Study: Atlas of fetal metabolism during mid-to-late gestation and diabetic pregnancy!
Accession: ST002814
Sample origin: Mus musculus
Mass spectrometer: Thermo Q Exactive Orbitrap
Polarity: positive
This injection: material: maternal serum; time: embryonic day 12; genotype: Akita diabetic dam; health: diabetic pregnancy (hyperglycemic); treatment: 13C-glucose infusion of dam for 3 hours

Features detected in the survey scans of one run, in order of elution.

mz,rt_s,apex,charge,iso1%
638.698,1031,3.7e5,1,10
440.784,1031,2.5e5,-,-
660.680,1031,2.3e5,1,13
414.742,1031,2.1e5,-,-
540.741,1031,1.7e5,1,18
370.752,1031,1.6e5,-,-
722.680,1031,1.5e5,-,-
240.873,1031,1.4e5,-,-
576.698,1031,1.2e5,-,-
416.740,1031,1.1e5,-,-
94.920,1031,1.0e5,-,-
94.940,1031,1.0e5,-,-
760.636,1031,9.8e4,1,21
738.654,1031,9.6e4,-,-
822.636,1031,9.4e4,-,-
280.827,1031,8.5e4,-,-
724.679,1031,8.3e4,-,-
578.697,1031,8.2e4,-,-
498.724,1031,8.1e4,-,-
678.652,1031,6.5e4,-,-
380.782,1031,6.3e4,-,-
94.933,1031,6.3e4,-,-
318.782,1031,6.2e4,-,-
342.826,1031,5.7e4,-,-
860.593,1031,5.7e4,-,-
838.609,1031,5.4e4,-,-
824.634,1031,5.1e4,-,-
277.094,1031,5.1e4,-,-
598.679,1031,5.1e4,-,-
862.591,1031,4.9e4,-,-
98.926,1031,4.9e4,-,-
442.783,1031,4.9e4,-,-
642.698,1031,4.8e4,-,-
944.574,1031,4.5e4,-,-
178.846,1031,4.5e4,-,-
500.722,1031,4.3e4,-,-
480.739,1031,4.3e4,-,-
514.698,1031,4.1e4,-,-
178.898,1031,4.0e4,-,-
236.837,1031,4.0e4,-,-
840.609,1031,3.9e4,-,-
946.571,1031,3.3e4,-,-
178.865,1031,3.3e4,-,-
784.615,1031,3.1e4,-,-
198.898,1031,2.9e4,-,-
698.635,1031,2.6e4,-,-
614.653,1031,2.6e4,-,-
882.572,1031,2.6e4,-,-
800.588,1031,2.6e4,-,-
536.679,1031,2.5e4,-,-
600.678,1031,2.1e4,-,-
176.813,1035,1.7e5,-,-
176.899,1035,1.7e5,-,-
176.868,1035,1.6e5,-,-
676.654,1035,1.1e5,-,-
243.980,1035,8.6e4,-,-
740.653,1035,6.3e4,-,-
176.940,1035,5.9e4,-,-
372.751,1035,5.1e4,-,-
198.922,1035,5.1e4,-,-
776.610,1035,4.7e4,-,-
176.843,1035,4.1e4,-,-
254.864,1035,3.6e4,-,-
232.040,1035,3.4e4,-,-
143.926,1035,3.4e4,-,-
176.862,1035,3.3e4,-,-
742.654,1035,3.2e4,-,-
876.566,1035,3.1e4,-,-
778.608,1035,3.1e4,-,-
452.697,1035,3.0e4,-,-
711.657,1035,2.5e4,-,-
462.145,1035,2.5e4,-,-
878.564,1035,2.3e4,-,-
611.701,1035,2.1e4,-,-
336.809,1035,2.0e4,-,-
650.689,1035,1.8e4,-,-
680.652,1035,1.7e4,-,-
826.634,1035,1.5e4,-,-
94.905,1038,1.0e5,-,-
288.006,1038,8.2e4,-,-
176.908,1038,2.9e4,-,-
89.069,1038,2.6e4,-,-
692.679,1038,1.9e4,-,-
421.172,1038,1.8e4,-,-
842.609,1038,1.7e4,-,-
106.086,1038,1.6e4,-,-
94.920,1042,5.9e4,-,-
172.919,1042,3.4e4,-,-
157.979,1042,1.4e4,-,-
290.004,1042,1.3e4,-,-
212.063,1056,1.8e4,-,-
144.982,1056,1.4e4,-,-
118.072,1056,5.2e3,-,-
163.053,1056,5.2e3,-,-
630.730,1063,7.5e3,-,-
712.714,1063,7.4e3,-,-
402.781,1063,6.1e3,-,-
280.843,1063,4.5e3,-,-
388.802,1066,1.0e4,-,-
612.758,1066,1.0e4,-,-
490.821,1066,9.0e3,-,-
332.841,1066,8.9e3,-,-
592.775,1066,7.6e3,-,-
690.732,1066,7.0e3,-,-
360.828,1066,6.7e3,-,-
282.880,1066,6.6e3,-,-
250.896,1066,6.4e3,-,-
220.177,1066,4.8e3,-,-
432.236,1066,4.7e3,-,-
268.863,1070,9.4e3,-,-
372.828,1070,7.8e3,-,-
516.841,1070,7.6e3,-,-
410.817,1070,6.3e3,-,-
368.818,1070,5.8e3,-,-
450.803,1070,5.7e3,-,-
266.865,1074,7.1e4,-,-
328.864,1074,3.2e4,-,-
350.847,1074,2.0e4,-,-
574.803,1074,1.3e4,-,-
316.867,1074,9.4e3,-,-
390.865,1074,8.8e3,-,-
208.938,1074,8.2e3,-,-
304.862,1074,7.2e3,-,-
398.814,1074,6.2e3,-,-
212.911,1074,5.6e3,-,-
512.803,1074,5.5e3,-,-
596.785,1074,5.5e3,-,-
294.885,1074,5.2e3,-,-
371.988,1074,5.1e3,-,-
344.853,1074,4.7e3,-,-
156.945,1077,3.3e4,-,-
196.877,1077,1.7e4,-,-
394.845,1077,1.5e4,-,-
412.847,1077,1.2e4,-,-
200.935,1077,1.1e4,-,-
228.909,1077,1.1e4,-,-
112.980,1077,9.4e3,-,-
244.924,1077,8.4e3,-,-
145.930,1077,6.6e3,-,-
372.862,1077,6.3e3,-,-
117.139,1077,5.7e3,-,-
144.881,1077,5.5e3,-,-
338.849,1077,5.1e3,-,-
171.172,1077,4.5e3,-,-
268.901,1077,4.4e3,-,-
456.809,1077,4.2e3,-,-
492.766,1077,4.0e3,-,-
236.870,1077,3.9e3,-,-
250.891,1081,4.1e4,-,-
222.917,1081,2.1e4,-,-
272.032,1081,1.9e4,-,-
234.922,1081,1.5e4,-,-
218.042,1081,1.4e4,-,-
454.812,1081,1.1e4,-,-
235.956,1081,1.0e4,-,-
278.911,1081,9.8e3,-,-
266.906,1081,9.4e3,-,-
300.893,1081,8.4e3,-,-
228.006,1081,8.0e3,-,-
558.829,1081,7.7e3,-,-
144.946,1081,5.6e3,-,-
476.792,1081,5.5e3,-,-
144.973,1081,5.5e3,-,-
382.840,1081,5.4e3,-,-
374.891,1081,5.4e3,-,-
152.972,1081,5.3e3,-,-
258.851,1081,5.0e3,-,-
144.908,1081,4.9e3,-,-
356.855,1081,4.4e3,-,-
338.876,1081,4.1e3,-,-
216.924,1081,3.5e3,-,-
184.920,1085,1.6e5,-,-
142.026,1085,2.6e4,-,-
180.903,1085,2.4e4,-,-
158.922,1085,2.0e4,-,-
175.118,1085,1.6e4,-,-
211.956,1085,1.3e4,-,-
334.873,1085,1.2e4,-,-
290.883,1085,1.2e4,-,-
290.909,1085,1.1e4,-,-
212.940,1085,9.3e3,-,-
356.014,1085,7.6e3,-,-
196.937,1085,7.4e3,-,-
220.896,1085,7.0e3,-,-
219.026,1085,5.9e3,-,-
312.024,1085,5.6e3,-,-
182.948,1085,5.5e3,-,-
117.066,1085,5.4e3,-,-
542.854,1085,4.0e3,-,-
144.921,1085,3.7e3,-,-
312.891,1088,2.2e4,-,-
289.933,1088,1.9e4,-,-
378.872,1088,1.7e4,-,-
356.888,1088,1.7e4,-,-
290.917,1088,1.1e4,-,-
180.963,1088,9.2e3,-,-
500.868,1088,8.9e3,-,-
396.873,1088,7.8e3,-,-
322.901,1088,7.6e3,-,-
344.882,1088,5.9e3,-,-
202.885,1088,5.0e3,-,-
377.996,1088,4.2e3,-,-
406.850,1088,3.8e3,-,-
312.899,1092,1.6e4,-,-
274.909,1092,7.1e3,-,-
460.818,1092,6.0e3,-,-
478.829,1092,4.9e3,-,-
211.067,1092,4.6e3,-,-
316.896,1092,4.4e3,-,-
440.834,1092,4.4e3,-,-
91.054,1092,4.1e3,-,-
140.971,1103,3.7e4,-,-
234.917,1103,2.3e4,-,-
206.943,1103,1.4e4,-,-
544.801,1103,6.7e3,-,-
168.946,1107,9.2e4,-,-
318.899,1107,6.3e3,-,-
484.893,1107,6.1e3,-,-
186.911,1107,6.1e3,-,-
212.069,1107,4.2e3,-,-
390.876,1110,1.7e4,-,-
296.917,1110,1.4e4,-,-
250.932,1110,7.8e3,-,-
540.829,1110,6.3e3,-,-
212.114,1110,5.8e3,-,-
391.910,1110,4.8e3,-,-
147.101,1110,4.2e3,-,-
226.903,1110,3.5e3,-,-
128.953,1114,1.6e5,-,-
212.013,1114,3.1e4,-,-
212.131,1114,2.7e4,-,-
434.865,1114,1.6e4,-,-
228.950,1114,1.3e4,-,-
274.935,1114,9.4e3,-,-
212.117,1114,8.9e3,-,-
552.834,1114,6.4e3,-,-
313.933,1114,5.9e3,-,-
522.821,1114,5.8e3,-,-
284.919,1114,5.8e3,-,-
538.796,1114,5.2e3,-,-
464.142,1114,4.7e3,-,-
380.897,1114,4.7e3,-,-
177.085,1114,4.3e3,-,-
210.071,1114,4.3e3,-,-
528.827,1114,4.0e3,-,-
284.294,1114,3.8e3,-,-
218.948,1117,2.9e4,-,-
438.838,1117,1.9e4,-,-
406.886,1117,1.2e4,-,-
212.074,1117,1.0e4,-,-
278.927,1117,8.8e3,-,-
106.972,1117,8.5e3,-,-
362.022,1117,4.7e3,-,-
360.863,1117,3.8e3,-,-
288.195,1117,3.7e3,-,-
154.086,1117,3.5e3,-,-
367.910,1125,1.1e4,-,-
164.930,1128,2.5e4,-,-
262.937,1128,1.1e4,-,-
524.855,1128,6.8e3,-,-
462.855,1128,5.6e3,-,-
394.873,1128,5.5e3,-,-
328.909,1128,5.2e3,-,-
388.126,1128,4.5e3,-,-
266.914,1128,4.2e3,-,-
362.896,1132,1.4e4,-,-
468.853,1132,7.1e3,-,-
89.071,1132,4.9e3,-,-
330.201,1132,4.5e3,-,-
189.122,1132,3.9e3,-,-
306.927,1135,8.8e3,-,-
142.938,1135,4.1e3,-,-
143.039,1139,1.6e5,-,-
212.064,1139,1.9e4,-,-
150.026,1139,4.4e3,-,-
159.101,1139,4.1e3,-,-
216.123,1139,3.7e3,-,-
205.118,1143,4.8e3,-,-
184.961,1146,1.1e4,-,-
116.107,1146,4.9e3,-,-
189.148,1146,4.2e3,-,-
198.112,1146,3.7e3,-,-
142.948,1150,3.9e4,-,-
212.068,1150,4.7e3,-,-
180.101,1150,4.1e3,-,-
212.136,1153,1.0e4,-,-
300.909,1153,4.6e3,-,-
161.050,1153,4.2e3,-,-
236.998,1157,5.7e3,-,-
208.089,1157,4.4e3,-,-
458.884,1161,9.1e3,-,-
201.112,1161,5.4e3,-,-
187.096,1161,4.3e3,-,-
296.925,1164,3.8e4,-,-
212.132,1164,1.1e4,-,-
171.088,1164,4.9e3,-,-
460.860,1164,4.5e3,-,-
360.863,1164,4.1e3,-,-
322.902,1164,4.0e3,-,-
134.045,1164,3.6e3,-,-
340.914,1168,3.0e4,-,-
422.862,1168,1.8e4,-,-
178.956,1168,5.0e3,-,-
177.085,1168,4.5e3,-,-
144.043,1171,7.3e3,-,-
656.806,1171,5.3e3,-,-
280.898,1171,4.5e3,-,-
185.092,1171,4.0e3,-,-
161.095,1171,3.7e3,-,-
200.164,1171,3.6e3,-,-
162.070,1175,1.6e4,-,-
240.918,1175,4.9e3,-,-
171.172,1175,4.9e3,-,-
212.179,1179,2.1e4,-,-
148.096,1179,5.8e3,-,-
355.908,1179,4.5e3,-,-
202.068,1182,2.1e4,-,-
200.950,1182,6.0e3,-,-
172.169,1182,4.4e3,-,-
236.112,1182,3.7e3,-,-
235.117,1186,4.8e3,-,-
212.120,1186,4.4e3,-,-
222.913,1186,4.1e3,-,-
300.200,1186,3.9e3,-,-
225.122,1186,3.5e3,-,-
284.294,1189,4.4e3,-,-
176.961,1189,3.4e3,-,-
175.989,1193,3.5e3,-,-
554.811,1200,7.5e3,-,-
151.086,1200,4.6e3,-,-
160.060,1200,4.0e3,-,-
297.959,1203,4.8e4,-,-
212.125,1203,2.3e4,-,-
454.867,1203,8.3e3,-,-
171.172,1203,4.9e3,-,-
388.340,1203,3.4e3,-,-
384.904,1207,1.2e4,-,-
220.924,1207,1.0e4,-,-
338.893,1207,5.9e3,-,-
137.081,1207,4.9e3,-,-
242.906,1207,4.8e3,-,-
110.060,1207,3.7e3,-,-
215.157,1207,3.6e3,-,-
102.013,1211,8.1e3,-,-
212.114,1211,7.4e3,-,-
244.932,1211,5.4e3,-,-
405.198,1211,5.3e3,-,-
169.085,1211,4.6e3,-,-
101.060,1211,3.8e3,-,-
239.013,1214,6.8e3,-,-
187.107,1214,3.8e3,-,-
161.092,1214,3.8e3,-,-
212.130,1218,2.5e4,-,-
322.909,1221,5.6e3,-,-
376.900,1221,4.3e3,-,-
212.062,1225,3.7e4,-,-
375.902,1225,9.1e3,-,-
199.997,1225,6.4e3,-,-
134.044,1225,3.7e3,-,-
690.794,1228,5.4e3,-,-
336.951,1228,5.4e3,-,-
476.850,1228,5.0e3,-,-
127.075,1228,4.4e3,-,-
206.102,1228,3.9e3,-,-
212.011,1232,3.6e4,-,-
354.034,1232,4.8e3,-,-
199.013,1232,4.7e3,-,-
118.100,1232,4.4e3,-,-
198.148,1232,4.1e3,-,-
220.177,1232,4.0e3,-,-
151.086,1232,3.8e3,-,-
133.097,1236,6.0e3,-,-
84.045,1236,5.4e3,-,-
391.910,1236,3.7e3,-,-
76.040,1239,2.6e4,-,-
280.983,1239,8.1e3,-,-
394.967,1239,5.2e3,-,-
161.050,1239,4.3e3,-,-
279.092,1239,4.0e3,-,-
276.990,1239,3.9e3,-,-
275.977,1242,9.1e3,-,-
313.954,1242,9.0e3,-,-
390.011,1242,5.0e3,-,-
152.070,1242,4.7e3,-,-
187.132,1242,4.6e3,-,-
196.117,1242,4.0e3,-,-
212.105,1246,2.6e4,-,-
188.091,1246,4.1e3,-,-
212.178,1249,3.0e4,-,-
308.090,1249,5.9e3,-,-
175.989,1249,4.1e3,-,-
185.092,1249,3.7e3,-,-
374.902,1253,5.0e4,-,-
212.015,1253,2.0e4,-,-
240.047,1253,1.2e4,-,-
235.977,1253,7.6e3,-,-
110.060,1253,4.1e3,-,-
219.982,1256,4.9e4,-,-
275.942,1256,1.1e4,-,-
176.127,1256,3.6e3,-,-
